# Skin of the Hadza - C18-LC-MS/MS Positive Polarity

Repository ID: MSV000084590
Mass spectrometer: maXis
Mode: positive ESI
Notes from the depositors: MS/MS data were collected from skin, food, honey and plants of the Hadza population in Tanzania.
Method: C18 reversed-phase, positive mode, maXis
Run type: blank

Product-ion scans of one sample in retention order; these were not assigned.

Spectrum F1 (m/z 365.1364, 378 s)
mz: [171.017, 172.106, 243.101, 280.936, 281.903, 327.190, 348.201, 348.327, 362.790, 365.136]
intensity: [267, 215, 259, 223, 280, 259, 232, 263, 228, 999]

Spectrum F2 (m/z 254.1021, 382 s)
mz: [87.039, 127.107, 147.122, 172.098, 191.037, 197.067, 218.047, 222.135, 235.166, 239.149]
intensity: [594, 632, 986, 999, 721, 544, 569, 708, 860, 556]

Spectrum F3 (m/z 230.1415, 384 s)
mz: [87.045, 111.100, 141.068, 145.993, 148.086, 170.090, 172.096, 189.111, 215.086, 230.143]
intensity: [431, 356, 301, 349, 356, 500, 999, 287, 349, 370]

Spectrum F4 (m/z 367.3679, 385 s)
mz: [175.145, 241.144, 286.772, 302.994, 316.390, 321.296, 327.210, 350.338, 352.328, 367.369]
intensity: [391, 385, 488, 385, 391, 367, 722, 319, 343, 999]

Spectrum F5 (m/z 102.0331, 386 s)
mz: [79.017, 88.023, 97.027, 102.037]
intensity: [947, 999, 712, 452]

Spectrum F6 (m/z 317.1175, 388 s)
mz: [162.127, 163.957, 164.926, 229.087, 240.061, 244.884, 292.055, 293.170, 297.288, 317.122]
intensity: [580, 451, 483, 494, 494, 601, 483, 483, 462, 999]

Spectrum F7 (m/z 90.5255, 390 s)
mz: [79.018, 86.022, 88.021, 90.526]
intensity: [857, 460, 936, 999]

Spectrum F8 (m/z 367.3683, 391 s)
mz: [90.976, 124.088, 172.098, 180.185, 224.078, 254.102, 255.243, 263.043, 284.876, 350.368]
intensity: [872, 951, 904, 999, 936, 856, 967, 872, 999, 872]

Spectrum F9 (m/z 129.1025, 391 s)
mz: [110.007, 111.054, 121.995, 129.104]
intensity: [257, 296, 134, 999]

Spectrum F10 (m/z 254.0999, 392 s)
mz: [97.101, 97.988, 98.989, 172.098, 203.167, 211.983, 230.914, 239.146, 242.132, 254.103]
intensity: [270, 330, 285, 609, 290, 255, 260, 280, 280, 999]

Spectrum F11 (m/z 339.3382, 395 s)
mz: [90.975, 97.099, 104.039, 155.183, 171.101, 216.872, 246.019, 294.282, 301.144, 339.341]
intensity: [300, 202, 233, 251, 233, 202, 331, 211, 229, 999]

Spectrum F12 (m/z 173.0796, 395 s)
mz: [114.093, 132.924, 133.969, 156.071, 161.033, 173.080]
intensity: [610, 221, 208, 357, 136, 999]

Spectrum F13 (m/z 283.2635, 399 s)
mz: [97.101, 121.105, 135.120, 139.112, 153.161, 163.148, 247.254, 265.253, 266.254, 283.267]
intensity: [291, 296, 301, 478, 320, 282, 325, 272, 454, 999]

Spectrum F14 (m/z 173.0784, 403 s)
mz: [96.077, 109.959, 114.091, 126.091, 131.121, 135.985, 136.928, 150.969, 156.842, 173.079]
intensity: [366, 333, 738, 33, 307, 33, 366, 255, 33, 999]

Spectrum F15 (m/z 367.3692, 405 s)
mz: [141.103, 211.185, 255.118, 264.117, 295.253, 298.023, 309.226, 320.302, 365.351, 367.370]
intensity: [398, 503, 473, 406, 360, 368, 398, 390, 376, 999]

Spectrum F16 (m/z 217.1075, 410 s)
mz: [90.982, 95.065, 136.957, 141.070, 151.985, 163.005, 176.955, 202.070, 202.132, 217.105]
intensity: [196, 211, 174, 174, 236, 167, 164, 149, 218, 999]

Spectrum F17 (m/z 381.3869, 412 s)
mz: [89.097, 123.120, 133.082, 222.986, 238.213, 245.940, 295.165, 338.388, 339.384, 381.384]
intensity: [571, 504, 514, 466, 447, 523, 485, 514, 504, 999]

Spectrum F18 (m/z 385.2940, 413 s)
mz: [84.018, 164.928, 252.976, 271.892, 324.328, 325.245, 338.349, 339.156, 360.944, 385.289]
intensity: [401, 409, 440, 385, 378, 409, 543, 385, 401, 999]

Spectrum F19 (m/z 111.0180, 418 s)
mz: [79.015, 88.006, 88.023, 97.009, 97.028, 98.019, 100.011, 101.010, 106.033, 109.016]
intensity: [357, 305, 999, 378, 321, 368, 362, 331, 310, 621]

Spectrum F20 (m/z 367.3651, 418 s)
mz: [141.163, 207.210, 254.092, 267.210, 303.178, 324.050, 324.208, 365.291, 365.356, 367.366]
intensity: [181, 204, 189, 239, 212, 228, 208, 189, 212, 999]

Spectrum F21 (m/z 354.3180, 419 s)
mz: [97.099, 99.059, 131.090, 145.105, 153.138, 222.197, 313.300, 331.306, 332.302, 354.319]
intensity: [434, 592, 539, 414, 434, 460, 447, 914, 440, 999]

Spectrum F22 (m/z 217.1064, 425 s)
mz: [80.949, 133.930, 155.942, 157.076, 158.055, 158.087, 160.020, 199.093, 200.079, 217.106]
intensity: [351, 236, 221, 231, 241, 351, 236, 206, 231, 999]

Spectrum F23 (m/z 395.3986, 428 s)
mz: [101.073, 125.126, 195.120, 234.990, 253.138, 295.281, 304.258, 377.329, 393.377, 395.398]
intensity: [514, 504, 738, 663, 504, 588, 551, 588, 625, 999]

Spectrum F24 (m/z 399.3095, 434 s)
mz: [188.019, 191.178, 216.922, 238.097, 260.932, 357.261, 381.013, 383.256, 383.291, 399.312]
intensity: [120, 111, 97, 164, 99, 194, 109, 116, 113, 999]

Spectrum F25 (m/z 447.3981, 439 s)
mz: [82.989, 113.120, 183.211, 184.217, 245.084, 263.046, 289.269, 379.908, 382.241, 406.199]
intensity: [999, 789, 568, 484, 631, 536, 526, 599, 610, 631]

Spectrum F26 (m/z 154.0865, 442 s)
mz: [119.120, 126.076]
intensity: [102, 999]

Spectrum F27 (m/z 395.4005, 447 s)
mz: [145.065, 147.827, 171.033, 175.116, 268.133, 269.264, 349.245, 353.273, 374.198, 395.400]
intensity: [254, 291, 254, 259, 307, 259, 238, 243, 307, 999]

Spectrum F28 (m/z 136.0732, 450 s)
mz: [96.047, 117.961, 124.020, 136.072]
intensity: [232, 213, 182, 999]

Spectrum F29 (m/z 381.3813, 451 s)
mz: [145.100, 173.069, 242.846, 256.819, 270.124, 303.307, 309.277, 337.322, 357.216, 381.383]
intensity: [586, 385, 669, 422, 412, 623, 486, 541, 532, 999]

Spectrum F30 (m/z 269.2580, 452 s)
mz: [101.059, 125.026, 172.098, 186.109, 209.130, 211.211, 229.102, 253.065, 266.075, 269.255]
intensity: [555, 545, 525, 989, 726, 434, 394, 696, 373, 999]
